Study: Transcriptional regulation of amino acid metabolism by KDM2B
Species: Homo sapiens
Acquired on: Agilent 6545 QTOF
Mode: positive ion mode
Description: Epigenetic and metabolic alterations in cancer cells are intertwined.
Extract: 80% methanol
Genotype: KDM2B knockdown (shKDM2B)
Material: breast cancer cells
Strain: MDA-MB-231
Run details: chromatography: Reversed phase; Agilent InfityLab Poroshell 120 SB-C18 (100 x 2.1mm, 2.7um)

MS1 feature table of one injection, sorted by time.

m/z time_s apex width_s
151.1115 771 1.7e5 43
372.2368 771 1.4e5 8
419.3151 772 1.4e6 8
200.1643 772 4.6e5 7
303.2633 772 2.4e5 5
436.4330 772 1.8e5 293
107.0857 772 1.6e5 6
330.2632 772 1.6e5 20
180.1743 773 1.3e6 4
331.2580 773 1.3e6 5
287.2322 773 1.3e6 5
163.1479 773 7.4e5 5
181.1583 773 6.4e5 5
209.1534 773 3.5e5 6
275.2322 773 3.4e5 5
328.1424 773 2.0e5 5
121.1012 773 2.0e5 22
282.1461 773 1.8e5 4
208.1692 773 1.6e5 5
343.2944 773 1.6e5 5
339.1355 773 1.4e5 3
317.2793 773 9.5e5 5
330.1358 773 4.0e5 5
124.1120 773 2.5e5 5
138.1275 773 2.2e5 4
314.1629 773 1.9e5 5
173.1323 773 1.8e5 5
169.1219 774 2.2e5 4
166.0859 774 2.1e5 86
713.4507 774 1.9e5 5
213.1845 774 1.6e5 8
105.0719 775 6.4e5 86
97.0651 775 2.4e5 69
205.1220 775 1.4e5 8
706.4429 775 1.6e5 6
113.0962 776 2.7e5 6
191.1063 776 1.8e5 3
349.2111 777 9.6e5 5
823.5133 777 6.7e5 4
223.1324 777 3.0e5 5
